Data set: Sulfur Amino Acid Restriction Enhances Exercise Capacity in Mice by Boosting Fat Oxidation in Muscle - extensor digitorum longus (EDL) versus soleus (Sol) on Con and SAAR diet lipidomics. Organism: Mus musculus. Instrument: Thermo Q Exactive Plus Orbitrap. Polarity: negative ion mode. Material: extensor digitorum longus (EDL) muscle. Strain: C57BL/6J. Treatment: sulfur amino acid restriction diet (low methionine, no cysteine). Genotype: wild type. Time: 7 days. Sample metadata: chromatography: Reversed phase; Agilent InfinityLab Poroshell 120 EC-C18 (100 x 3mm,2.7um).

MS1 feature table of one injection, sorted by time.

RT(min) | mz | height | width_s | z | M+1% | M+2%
9.14 | 309.135 | 1.0e4 | 13 | - | - | -
9.16 | 439.380 | 1.4e4 | 11 | - | - | -
9.16 | 461.240 | 1.1e4 | 10 | - | - | -
9.16 | 329.125 | 9.5e3 | 22 | - | - | -
9.19 | 448.321 | 3.4e4 | 14 | - | - | -
9.19 | 469.390 | 1.5e4 | 30 | - | - | -
9.19 | 280.237 | 1.3e4 | 27 | - | - | -
9.19 | 437.364 | 1.3e4 | 21 | - | - | -
9.19 | 279.124 | 1.3e4 | 27 | - | - | -
9.19 | 455.375 | 1.2e4 | 8 | - | - | -
9.19 | 568.363 | 1.1e4 | 6 | - | - | -
9.21 | 664.382 | 8.2e4 | 11 | 1 | 34 | -
9.21 | 508.342 | 5.7e4 | 9 | - | - | -
9.21 | 485.397 | 4.4e4 | 11 | 1 | 33 | -
9.21 | 558.334 | 3.9e4 | 9 | - | - | -
9.21 | 746.385 | 2.5e4 | 6 | - | - | -
9.21 | 443.302 | 1.8e4 | 25 | - | - | -
9.21 | 503.250 | 1.1e4 | 21 | - | - | -
9.24 | 223.020 | 1.9e4 | 47 | - | - | -
9.24 | 341.207 | 1.6e4 | 24 | - | - | -
9.24 | 564.332 | 1.3e4 | 14 | - | - | -
9.24 | 383.354 | 1.3e4 | 6 | - | - | -
9.24 | 326.271 | 1.2e4 | 8 | - | - | -
9.26 | 426.323 | 1.3e4 | 11 | - | - | -
9.26 | 317.831 | 1.0e4 | 6 | - | - | -
9.26 | 211.171 | 9.6e3 | 12 | - | - | -
9.29 | 731.610 | 5.6e4 | 10 | 1 | 51 | 44
9.29 | 413.292 | 2.1e4 | 15 | - | - | -
9.29 | 445.318 | 1.3e4 | 7 | - | - | -
9.29 | 648.954 | 1.2e4 | 13 | - | - | -
9.29 | 222.843 | 9.3e3 | 9 | - | - | -
9.31 | 758.629 | 4.4e4 | 10 | - | - | -
9.31 | 461.293 | 2.0e4 | 6 | - | - | -
9.31 | 437.291 | 2.0e4 | 9 | - | - | -
9.31 | 379.322 | 1.7e4 | 13 | - | - | -
9.31 | 379.189 | 1.6e4 | 6 | - | - | -
9.31 | 483.406 | 1.4e4 | 15 | - | - | -
9.34 | 358.297 | 2.0e4 | 7 | - | - | -
9.34 | 335.260 | 1.7e4 | 7 | - | - | -
9.34 | 238.870 | 1.1e4 | 15 | - | - | -
9.34 | 317.198 | 1.1e4 | 15 | - | - | -
9.34 | 726.639 | 9.0e3 | 7 | - | - | -
9.36 | 875.584 | 7.5e4 | 10 | 1 | 61 | 23
9.36 | 437.268 | 5.5e4 | 15 | 1 | 25 | 26
9.36 | 281.103 | 1.0e4 | 13 | - | - | -
9.36 | 218.007 | 9.5e3 | 13 | - | - | -
9.39 | 430.329 | 3.6e4 | 9 | - | - | -
9.39 | 403.310 | 3.5e4 | 10 | - | - | -
9.39 | 275.202 | 2.3e4 | 38 | - | - | -
9.39 | 857.628 | 2.1e4 | 7 | - | - | -
9.39 | 762.635 | 1.9e4 | 21 | - | - | -
9.39 | 844.597 | 1.0e4 | 7 | - | - | -
9.39 | 301.826 | 1.0e4 | 12 | - | - | -
9.39 | 217.072 | 9.1e3 | 12 | - | - | -
9.41 | 427.355 | 8.0e4 | 10 | 1 | 27 | -
9.41 | 411.349 | 6.4e4 | 10 | 1 | 28 | -
9.41 | 554.284 | 1.3e4 | 22 | - | - | -
9.41 | 357.265 | 1.3e4 | 12 | - | - | -
9.41 | 213.016 | 1.2e4 | 22 | - | - | -
9.41 | 405.307 | 1.1e4 | 7 | - | - | -
9.44 | 395.244 | 1.9e4 | 31 | - | - | -
9.44 | 275.168 | 1.2e4 | 57 | - | - | -
9.44 | 473.240 | 9.9e3 | 6 | - | - | -
9.44 | 417.323 | 9.5e3 | 13 | - | - | -
9.48 | 369.302 | 4.0e4 | 15 | - | - | -
9.48 | 317.212 | 3.5e4 | 22 | - | - | -
9.48 | 451.380 | 2.6e4 | 15 | - | - | -
9.48 | 237.165 | 1.8e4 | 9 | - | - | -
9.48 | 441.252 | 1.5e4 | 25 | - | - | -
9.48 | 454.172 | 1.4e4 | 24 | - | - | -
9.48 | 438.177 | 1.1e4 | 19 | - | - | -
9.51 | 655.422 | 1.0e5 | 10 | 1 | 44 | -
9.51 | 367.189 | 6.7e4 | 10 | - | - | -
9.51 | 255.176 | 6.0e4 | 9 | - | - | -
9.51 | 695.313 | 4.6e4 | 9 | - | - | -
9.51 | 251.202 | 4.0e4 | 15 | - | - | -
9.51 | 273.186 | 2.0e4 | 13 | - | - | -
9.51 | 718.418 | 1.8e4 | 7 | - | - | -
9.51 | 449.193 | 1.8e4 | 9 | - | - | -
9.51 | 347.171 | 1.4e4 | 34 | - | - | -
9.53 | 928.556 | 5.0e4 | 25 | 1 | 51 | -
9.53 | 691.399 | 3.6e4 | 9 | - | - | -
9.53 | 349.275 | 3.4e4 | 10 | - | - | -
9.53 | 439.164 | 2.9e4 | 9 | - | - | -
9.53 | 331.177 | 1.8e4 | 85 | - | - | -
9.53 | 219.892 | 1.8e4 | 20 | - | - | -
9.53 | 886.509 | 1.7e4 | 43 | - | - | -
9.53 | 257.240 | 1.5e4 | 33 | - | - | -
9.53 | 718.575 | 1.4e4 | 12 | - | - | -
9.53 | 687.971 | 1.3e4 | 27 | - | - | -
9.53 | 329.198 | 1.3e4 | 19 | - | - | -
9.53 | 371.208 | 1.3e4 | 47 | - | - | -
9.53 | 387.167 | 1.3e4 | 31 | - | - | -
9.53 | 221.118 | 1.2e4 | 16 | - | - | -
9.53 | 401.241 | 1.2e4 | 25 | - | - | -
9.53 | 503.206 | 1.2e4 | 16 | - | - | -
9.53 | 721.029 | 1.1e4 | 10 | - | - | -
9.56 | 357.161 | 9.4e4 | 9 | 1 | 26 | 39
9.56 | 384.180 | 7.3e4 | 10 | 1 | 20 | -
9.56 | 395.190 | 6.5e4 | 10 | - | - | -
9.56 | 545.211 | 6.5e4 | 10 | 1 | 31 | -
9.56 | 242.221 | 5.4e4 | 13 | - | - | -
9.56 | 464.037 | 5.1e4 | 10 | 1 | 32 | -
9.56 | 520.055 | 3.2e4 | 7 | - | - | -
9.56 | 393.205 | 3.0e4 | 9 | - | - | -
9.56 | 433.332 | 3.0e4 | 12 | - | - | -
9.56 | 627.215 | 2.7e4 | 9 | - | - | -
9.56 | 621.393 | 2.7e4 | 7 | - | - | -
9.56 | 522.051 | 2.3e4 | 6 | - | - | -
9.56 | 474.082 | 2.2e4 | 7 | - | - | -
9.56 | 471.083 | 2.2e4 | 6 | - | - | -
9.56 | 221.889 | 2.1e4 | 23 | - | - | -
9.56 | 475.082 | 2.1e4 | 7 | - | - | -
9.56 | 203.905 | 1.6e4 | 69 | - | - | -
9.56 | 384.943 | 1.5e4 | 61 | - | - | -
9.56 | 289.130 | 1.5e4 | 73 | - | - | -
9.56 | 247.171 | 1.4e4 | 37 | - | - | -
9.56 | 445.245 | 1.3e4 | 72 | - | - | -
9.56 | 844.597 | 1.3e4 | 13 | - | - | -
9.56 | 369.265 | 1.2e4 | 27 | - | - | -
9.56 | 309.154 | 1.2e4 | 12 | - | - | -
9.56 | 295.119 | 9.9e3 | 21 | - | - | -
9.58 | 719.587 | 3.5e4 | 56 | - | - | -
9.58 | 477.082 | 2.7e4 | 10 | - | - | -
9.58 | 711.009 | 2.2e4 | 95 | - | - | -
9.58 | 727.516 | 1.9e4 | 6 | - | - | -
9.58 | 521.167 | 1.9e4 | 7 | - | - | -
9.58 | 527.256 | 1.7e4 | 44 | - | - | -
9.58 | 826.488 | 1.6e4 | 19 | - | - | -
9.58 | 323.151 | 1.5e4 | 79 | - | - | -
9.58 | 229.970 | 1.4e4 | 22 | - | - | -
9.58 | 646.954 | 1.4e4 | 10 | - | - | -
9.58 | 307.157 | 1.4e4 | 47 | - | - | -
9.58 | 271.083 | 1.3e4 | 28 | - | - | -
9.61 | 539.432 | 1.9e4 | 13 | - | - | -
9.61 | 585.365 | 1.7e4 | 9 | - | - | -
9.61 | 498.171 | 1.6e4 | 131 | - | - | -
9.61 | 374.222 | 1.6e4 | 64 | - | - | -
9.61 | 383.144 | 1.5e4 | 31 | - | - | -
9.61 | 286.000 | 1.5e4 | 29 | - | - | -
9.61 | 229.072 | 1.4e4 | 52 | - | - | -
9.61 | 587.289 | 1.3e4 | 10 | - | - | -
9.61 | 388.030 | 1.2e4 | 28 | - | - | -
9.63 | 430.354 | 5.3e4 | 10 | 1 | 32 | -
9.63 | 395.353 | 5.0e4 | 10 | - | - | -
9.63 | 299.371 | 3.9e4 | 9 | - | - | -
9.63 | 425.364 | 2.7e4 | 15 | - | - | -
9.63 | 384.312 | 1.7e4 | 6 | - | - | -
9.63 | 302.940 | 1.4e4 | 75 | - | - | -
9.63 | 355.177 | 1.3e4 | 15 | - | - | -
9.66 | 473.312 | 3.8e4 | 18 | - | - | -
9.66 | 571.386 | 3.4e4 | 23 | 1 | 47 | -
9.66 | 509.421 | 1.9e4 | 20 | - | - | -
9.66 | 223.098 | 1.5e4 | 23 | - | - | -
9.66 | 731.597 | 1.4e4 | 19 | - | - | -
9.68 | 457.318 | 3.8e4 | 13 | - | - | -
9.68 | 220.873 | 1.6e4 | 114 | - | - | -
9.70 | 427.307 | 8.4e4 | 16 | 1 | 32 | -
9.70 | 409.206 | 5.5e4 | 19 | - | - | -
9.70 | 477.226 | 5.4e4 | 9 | - | - | -
9.70 | 371.177 | 5.3e4 | 10 | - | - | -
9.70 | 559.227 | 3.6e4 | 9 | - | - | -
9.70 | 534.070 | 1.9e4 | 16 | - | - | -
9.70 | 596.394 | 1.7e4 | 7 | - | - | -
9.70 | 491.098 | 1.5e4 | 16 | - | - | -
9.73 | 555.475 | 8.9e4 | 10 | 1 | 37 | -
9.73 | 558.449 | 6.4e4 | 10 | 1 | 30 | -
9.73 | 748.585 | 5.0e4 | 13 | - | - | -
9.73 | 478.053 | 3.6e4 | 9 | - | - | -
9.73 | 721.564 | 3.3e4 | 12 | 1 | 45 | -
9.73 | 373.173 | 1.7e4 | 6 | - | - | -
9.73 | 231.124 | 1.6e4 | 113 | - | - | -
9.73 | 863.067 | 1.4e4 | 14 | - | - | -
9.73 | 329.234 | 1.4e4 | 23 | - | - | -
9.73 | 723.663 | 1.3e4 | 20 | - | - | -
9.73 | 415.234 | 1.1e4 | 18 | - | - | -
9.75 | 389.291 | 8.3e4 | 12 | 1 | 22 | -
9.75 | 299.044 | 4.6e4 | 10 | - | - | -
9.75 | 531.430 | 4.1e4 | 10 | - | - | -
9.75 | 713.598 | 3.0e4 | 15 | - | - | -
9.75 | 458.086 | 2.7e4 | 9 | - | - | -
9.75 | 715.161 | 2.3e4 | 7 | - | - | -
9.75 | 631.506 | 2.1e4 | 7 | - | - | -
9.75 | 460.083 | 1.5e4 | 7 | - | - | -
9.75 | 736.016 | 1.5e4 | 6 | - | - | -
9.75 | 425.258 | 1.2e4 | 10 | - | - | -
9.75 | 461.240 | 1.2e4 | 29 | - | - | -
9.75 | 249.113 | 1.1e4 | 16 | - | - | -
9.78 | 315.075 | 1.1e5 | 9 | - | - | -
9.78 | 655.160 | 8.3e4 | 9 | - | - | -
9.78 | 716.158 | 7.0e4 | 9 | 1 | 72 | 46
9.78 | 224.028 | 6.8e4 | 9 | - | - | -
9.78 | 298.046 | 5.8e4 | 9 | - | - | -
9.78 | 656.161 | 5.8e4 | 9 | 1 | 52 | -
9.78 | 225.025 | 3.9e4 | 9 | - | - | -
9.78 | 669.173 | 3.9e4 | 9 | 1 | 61 | -
9.78 | 689.139 | 2.8e4 | 9 | 1 | 70 | -
9.78 | 201.905 | 2.4e4 | 143 | - | - | -
9.78 | 379.247 | 2.3e4 | 10 | - | - | -
9.78 | 240.059 | 2.2e4 | 7 | - | - | -
